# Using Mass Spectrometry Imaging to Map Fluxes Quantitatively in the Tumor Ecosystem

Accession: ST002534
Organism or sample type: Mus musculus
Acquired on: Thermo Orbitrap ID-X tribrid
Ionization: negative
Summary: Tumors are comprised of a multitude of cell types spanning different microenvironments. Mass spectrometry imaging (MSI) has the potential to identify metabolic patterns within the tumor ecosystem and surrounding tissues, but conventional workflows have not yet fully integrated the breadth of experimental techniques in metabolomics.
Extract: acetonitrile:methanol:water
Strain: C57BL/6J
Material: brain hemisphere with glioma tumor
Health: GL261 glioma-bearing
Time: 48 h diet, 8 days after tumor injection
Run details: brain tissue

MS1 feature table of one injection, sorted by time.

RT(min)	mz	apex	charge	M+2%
3.04	113.830	2.0e3	-	-
3.04	297.153	2.0e3	-	-
3.07	454.299	2.1e4	1	-
3.07	148.052	2.0e4	-	-
3.07	173.496	1.8e4	-	-
3.07	111.009	1.7e4	-	-
3.07	74.991	9.5e3	-	-
3.07	171.139	9.5e3	-	-
3.07	98.025	7.7e3	-	-
3.07	488.305	7.0e3	1	-
3.07	151.062	6.6e3	-	-
3.07	708.684	5.4e3	-	-
3.07	129.056	4.7e3	-	-
3.07	138.020	4.7e3	-	-
3.07	468.333	4.3e3	-	-
3.07	221.155	4.0e3	-	-
3.07	378.125	3.8e3	-	-
3.07	185.118	2.5e3	-	-
3.07	93.973	2.0e3	-	-
3.07	116.959	2.0e3	-	-
3.07	165.041	1.9e3	-	-
3.09	422.328	2.0e4	1	-
3.09	149.056	1.6e4	-	-
3.09	123.902	1.1e4	-	-
3.09	189.077	1.1e4	-	-
3.09	127.076	9.4e3	-	-
3.09	92.022	8.5e3	-	-
3.09	88.040	7.5e3	-	-
3.09	379.128	5.1e3	-	-
3.09	381.135	5.0e3	-	-
3.09	121.041	4.6e3	-	-
3.09	99.045	4.2e3	-	-
3.09	148.040	4.0e3	-	-
3.09	158.127	2.8e3	-	-
3.09	173.045	2.6e3	-	-
3.09	496.365	2.5e3	-	-
3.09	86.025	2.0e3	-	-
3.12	143.035	3.5e4	-	-
3.12	191.020	3.3e4	-	-
3.12	306.058	1.1e4	-	-
3.12	454.293	9.6e3	-	-
3.12	340.132	8.2e3	-	-
3.12	436.343	7.8e3	1	-
3.12	249.078	7.0e3	-	-
3.12	380.132	7.0e3	-	-
3.12	831.646	6.6e3	1	-
3.12	341.136	6.3e3	-	-
3.12	382.138	6.2e3	-	-
3.12	102.056	6.1e3	-	-
3.12	377.122	5.5e3	-	-
3.12	102.020	5.3e3	-	-
3.12	384.145	4.9e3	-	-
3.12	342.139	4.8e3	-	-
3.12	130.023	4.7e3	-	-
3.12	110.024	4.4e3	-	-
3.12	376.118	4.1e3	-	-
3.12	375.114	4.0e3	-	-
3.12	177.040	4.0e3	-	-
3.12	298.807	3.8e3	-	-
3.12	453.333	3.2e3	-	-
3.12	137.024	2.5e3	-	-
3.12	145.051	2.2e3	-	-
3.12	324.095	2.0e3	-	-
3.15	114.029	2.3e4	-	-
3.15	243.058	1.8e4	-	-
3.15	250.082	1.2e4	-	-
3.15	251.085	1.0e4	-	-
3.15	131.035	9.0e3	-	-
3.15	296.091	8.5e3	-	-
3.15	248.075	8.3e3	-	-
3.15	295.088	6.7e3	-	-
3.15	243.057	5.5e3	-	-
3.15	383.142	4.0e3	-	-
3.15	501.179	3.7e3	-	-
3.15	248.074	3.6e3	-	-
3.15	298.098	3.6e3	-	-
3.15	85.029	3.1e3	-	-
3.15	322.114	2.7e3	-	-
3.15	115.041	2.5e3	-	-
3.18	91.031	3.2e4	-	-
3.18	157.123	1.8e4	-	-
3.18	77.970	1.7e4	-	-
3.18	147.049	1.7e4	-	-
3.18	151.062	1.4e4	-	-
3.18	333.109	9.6e3	-	-
3.18	297.095	7.1e3	-	-
3.18	101.061	7.0e3	-	-
3.18	221.096	5.2e3	-	-
3.18	499.173	4.5e3	-	-
3.18	494.155	4.2e3	-	-
3.18	311.075	4.2e3	-	-
3.18	493.153	4.0e3	-	-
3.18	293.081	3.7e3	-	-
3.18	498.169	3.4e3	-	-
3.18	292.078	3.2e3	-	-
3.18	82.030	3.2e3	-	-
3.18	205.073	2.7e3	-	-
3.21	139.044	2.5e4	-	-
3.21	83.025	2.0e4	-	-
3.21	189.040	1.2e4	-	-
3.21	93.029	1.2e4	-	-
3.21	289.068	1.0e4	-	-
3.21	398.142	1.0e4	-	-
3.21	399.146	9.6e3	-	-
3.21	222.100	8.9e3	-	-
3.21	224.107	8.4e3	-	-
3.21	312.078	8.3e3	-	-
3.21	397.139	7.8e3	-	-
3.21	313.081	7.7e3	-	-
3.21	110.025	7.0e3	-	-
3.21	314.085	6.6e3	-	-
3.21	392.122	6.6e3	-	-
3.21	393.126	5.8e3	-	-
3.21	159.010	5.4e3	-	-
3.21	402.155	5.3e3	-	-
3.21	339.129	5.3e3	-	-
3.21	294.085	5.2e3	-	-
3.21	140.047	5.1e3	-	-
3.21	500.176	5.0e3	-	-
3.21	496.162	4.5e3	-	-
3.21	391.119	4.2e3	-	-
3.21	326.102	3.3e3	-	-
3.21	303.083	3.0e3	-	-
3.21	113.035	3.0e3	-	-
3.21	495.158	2.7e3	-	-
3.21	285.059	1.9e3	-	-
3.24	113.025	2.1e4	-	-
3.24	223.103	9.2e3	-	-
3.24	251.085	8.4e3	-	-
3.24	400.149	7.7e3	-	-
3.24	395.132	5.8e3	-	-
3.24	401.152	5.3e3	-	-
3.24	390.116	5.0e3	-	-
3.24	394.129	4.5e3	-	-
3.24	72.993	4.5e3	-	-
3.24	114.038	4.2e3	-	-
3.24	338.126	4.1e3	-	-
3.24	117.019	3.1e3	-	-
3.24	130.051	3.0e3	-	-
3.24	200.056	2.6e3	-	-
3.26	149.056	3.5e4	-	-
3.26	93.001	2.5e4	-	-
3.26	151.063	1.7e4	-	-
3.26	150.059	1.5e4	-	-
3.26	193.062	9.5e3	-	-
3.26	396.135	8.5e3	-	-
3.26	88.040	6.9e3	-	-
3.26	221.096	6.0e3	-	-
3.26	220.093	5.2e3	-	-
3.26	165.019	5.0e3	-	-
3.26	385.121	3.3e3	-	-
3.29	93.029	2.4e4	-	-
3.29	147.049	2.3e4	-	-
3.29	94.032	1.4e4	-	-
3.29	142.917	1.0e4	-	-
3.29	225.110	8.0e3	-	-
3.29	95.035	7.9e3	-	-
3.29	87.045	5.1e3	-	-
3.29	96.039	2.6e3	-	-
3.32	91.031	2.7e4	-	-
3.32	530.362	1.9e4	-	-
3.32	531.366	1.1e4	1	-
3.32	157.013	5.3e3	-	-
3.32	245.078	4.9e3	-	-
3.32	198.055	4.1e3	-	-
3.32	533.373	3.8e3	-	-
3.32	386.124	3.4e3	-	-
3.32	602.393	2.4e3	-	-
3.32	159.077	2.4e3	-	-
3.32	512.360	2.3e3	-	-
3.35	199.091	3.4e4	-	-
3.35	147.030	8.9e3	-	-
3.35	136.028	6.3e3	-	-
3.35	860.682	3.8e3	-	-
3.38	191.020	2.6e4	-	-
3.38	78.918	2.5e4	-	-
3.38	500.324	1.8e4	1	-
3.38	193.071	1.7e4	-	-
3.38	140.919	1.3e4	-	-
3.38	167.851	9.3e3	-	-
3.38	169.098	8.1e3	-	-
3.38	502.332	5.9e3	-	-
3.38	115.076	5.3e3	-	-
3.38	74.025	4.7e3	-	-
3.38	104.026	4.5e3	-	-
3.38	171.848	3.7e3	-	-
3.38	117.019	3.5e3	-	-
3.38	163.061	3.5e3	-	-
3.38	103.015	3.4e3	-	-
3.38	225.055	3.1e3	-	-
3.38	116.035	2.9e3	-	-
3.38	833.654	2.5e3	-	-
3.38	88.004	1.9e3	-	-
3.41	80.916	2.6e4	-	-
3.41	75.962	2.4e4	-	-
3.41	102.020	1.6e4	-	-
3.41	173.009	1.6e4	-	-
3.41	114.936	1.2e4	-	-
3.41	78.967	1.2e4	-	-
3.41	169.850	1.1e4	-	-
3.41	191.086	1.1e4	-	-
3.41	192.089	1.1e4	-	-
3.41	92.022	1.0e4	-	-
3.41	190.083	8.2e3	-	-
3.41	193.092	8.0e3	-	-
3.41	96.985	6.0e3	-	-
3.41	93.019	6.0e3	-	-
3.41	102.056	5.6e3	-	-
3.41	503.335	4.7e3	1	-
3.41	344.035	3.8e3	-	-
3.41	171.103	3.7e3	-	-
3.41	325.184	3.5e3	-	-
3.41	122.025	2.8e3	-	-
3.41	187.072	2.3e3	-	-
3.41	90.019	2.2e3	-	-
3.41	113.055	1.9e3	-	-
3.44	157.123	2.1e4	-	-
3.44	78.959	8.1e3	-	-
3.44	101.061	7.9e3	-	-
3.44	189.079	6.7e3	-	-
3.44	194.096	4.9e3	-	-
3.44	83.014	3.6e3	-	-
3.44	116.072	2.9e3	-	-
3.44	195.044	2.7e3	-	-
3.44	90.010	2.3e3	-	-
3.46	188.076	2.4e3	-	-
3.49	169.098	1.0e4	-	-
3.49	427.273	9.9e3	-	-
3.49	98.025	6.1e3	-	-
3.49	197.040	5.8e3	-	-
3.49	190.052	3.5e3	-	-
3.49	105.038	2.4e3	-	-
3.52	245.098	2.2e4	-	-
3.52	154.947	1.9e4	-	-
3.52	198.089	1.2e4	-	-
3.52	259.113	8.4e3	-	-
3.52	100.986	5.8e3	-	-
3.52	103.022	5.3e3	-	-
3.52	96.985	4.8e3	-	-
3.52	161.045	4.2e3	-	-
3.52	256.705	3.7e3	-	-
3.52	297.243	2.8e3	-	-
3.55	191.020	3.1e4	-	-
3.55	165.075	2.4e4	-	-
3.55	172.958	2.0e4	-	-
3.55	99.009	2.0e4	-	-
3.55	134.036	1.4e4	-	-
3.55	134.047	1.4e4	-	-
3.55	71.014	9.3e3	-	-
3.55	87.009	9.3e3	-	-
3.55	294.179	6.1e3	-	-
3.55	803.617	6.1e3	-	-
3.55	239.077	5.3e3	-	-
3.55	259.059	5.3e3	-	-
3.55	440.302	5.0e3	-	-
3.55	196.056	4.9e3	-	-
3.55	732.031	4.5e3	3	-
3.55	140.083	3.0e3	-	-
3.55	409.315	2.7e3	-	-
3.55	114.056	2.5e3	-	-
3.58	93.001	2.8e4	-	-
3.58	173.495	2.0e4	-	-
3.58	104.043	1.7e4	-	-
3.58	147.045	1.7e4	-	-
3.58	155.002	1.1e4	-	-
3.58	140.986	1.1e4	-	-
3.58	78.959	1.1e4	-	-
3.58	364.171	7.9e3	-	-
3.58	227.202	7.4e3	-	-
3.58	395.300	6.5e3	-	-
3.58	239.140	6.2e3	-	-
3.58	254.698	6.0e3	-	-
3.58	146.046	4.9e3	-	-
3.58	121.041	4.9e3	-	-
3.58	73.029	4.3e3	-	-
3.58	154.087	4.2e3	-	-
3.58	93.009	3.9e3	-	-
3.58	158.127	3.1e3	-	-
3.58	173.082	2.9e3	-	-
3.58	267.233	2.8e3	-	-
3.58	253.093	2.5e3	-	-
3.58	112.012	2.3e3	-	-
3.58	87.954	1.9e3	-	-
3.61	83.025	2.0e4	-	-
3.61	74.991	8.6e3	-	-
3.61	356.099	8.0e3	-	-
3.61	88.040	7.5e3	-	-
3.61	132.929	7.4e3	-	-
3.61	149.045	6.3e3	-	-
3.61	93.019	6.1e3	-	-
3.61	116.934	5.6e3	-	-
3.61	79.030	3.9e3	-	-
3.61	269.249	3.6e3	-	-
3.61	355.114	3.0e3	-	-
3.61	203.067	2.6e3	-	-
3.61	95.025	2.5e3	-	-
3.61	205.160	2.0e3	-	-
3.64	94.979	2.0e4	-	-
3.64	364.286	1.7e4	-	-
3.64	722.353	1.3e4	3	-
3.64	426.264	9.6e3	-	-
3.64	410.279	8.4e3	-	-
3.64	281.249	7.2e3	-	-
3.64	260.060	6.9e3	-	-
3.64	482.254	5.4e3	2	-
3.64	803.612	4.9e3	1	-
3.64	347.822	4.1e3	-	-
3.64	392.302	3.5e3	-	-
3.64	185.082	3.0e3	-	-
3.64	131.026	2.7e3	-	-
3.64	105.936	2.5e3	-	-
3.67	191.020	3.4e4	-	-
3.67	172.958	1.9e4	-	-
3.67	77.970	1.7e4	-	-
3.67	130.931	1.6e4	-	-
3.67	123.902	1.4e4	-	-
3.67	78.967	1.3e4	-	-
3.67	155.002	1.0e4	-	-
3.67	106.572	8.9e3	-	-
3.67	338.088	8.3e3	-	-
3.67	130.087	7.9e3	-	-
3.67	775.585	7.5e3	1	-
3.67	460.274	7.3e3	-	-
3.67	731.695	6.7e3	-	-
3.67	98.025	6.7e3	-	-
3.67	92.025	5.8e3	-	-
3.67	425.302	5.6e3	-	-
3.67	522.238	5.3e3	2	-
3.67	117.019	4.8e3	-	-
3.67	74.025	4.1e3	-	-
3.67	407.291	4.0e3	-	-
3.67	174.012	3.6e3	-	-
3.67	68.996	3.5e3	-	-
3.67	117.001	3.2e3	-	-
3.67	174.955	3.0e3	-	-
3.67	116.959	2.7e3	-	-
3.67	127.015	2.7e3	-	-
3.67	79.957	2.5e3	-	-
3.67	138.031	2.0e3	-	-
3.69	157.123	1.9e4	-	-
3.69	426.259	6.5e3	-	-
3.69	99.926	6.2e3	-	-
3.69	148.040	5.3e3	-	-
3.69	424.298	4.6e3	-	-
3.69	89.941	3.2e3	-	-
3.69	523.743	3.1e3	-	-
3.69	131.035	2.7e3	-	-
3.69	115.004	2.5e3	-	-
3.69	177.040	2.1e3	-	-
3.69	199.954	2.0e3	-	-
3.72	91.021	3.6e4	-	-
3.72	410.283	2.0e4	-	-
3.72	144.975	1.4e4	-	-
3.72	129.018	1.3e4	-	-
3.72	255.229	7.2e3	-	-
3.72	112.984	7.0e3	-	-
3.72	126.904	6.4e3	-	-
3.72	96.976	4.6e3	-	-
3.72	101.023	3.9e3	-	-
3.75	90.028	1.9e4	-	-
3.75	179.029	8.5e3	-	-
3.75	116.025	5.6e3	-	-
3.75	91.040	3.4e3	-	-
3.75	106.823	2.5e3	-	-
3.75	110.025	2.5e3	-	-
3.75	87.954	1.9e3	-	-
3.78	151.025	3.7e4	-	-
3.78	154.947	3.0e4	-	-
3.78	394.296	2.6e4	-	-
3.78	425.310	2.5e4	-	-
3.78	190.036	1.9e4	-	-
3.78	134.036	1.7e4	-	-
3.78	152.029	1.5e4	-	-
3.78	105.019	1.5e4	-	-
3.78	226.083	1.0e4	-	-
3.78	149.045	7.9e3	-	-
3.78	74.991	6.4e3	-	-
3.78	538.302	6.3e3	1	-
3.78	171.139	5.8e3	-	-
3.78	96.985	5.4e3	-	-
3.78	196.056	5.3e3	-	-
3.78	531.348	5.0e3	-	-
3.78	365.289	4.6e3	-	-
3.78	298.807	4.5e3	-	-
3.78	129.056	4.3e3	-	-
3.78	83.014	4.1e3	-	-
3.78	132.029	3.9e3	-	-
3.78	364.052	3.6e3	-	-
3.78	237.025	3.5e3	-	-
3.78	353.045	3.5e3	-	-
3.78	241.217	3.4e3	-	-
3.78	275.935	3.0e3	-	-
3.78	160.949	2.9e3	-	-
3.78	197.958	2.5e3	-	-
3.78	100.012	2.5e3	-	-
3.78	715.037	2.5e3	3	-
3.78	159.066	2.5e3	-	-
3.78	256.086	2.4e3	-	-
3.78	364.268	2.4e3	-	-
3.78	258.921	2.3e3	-	-
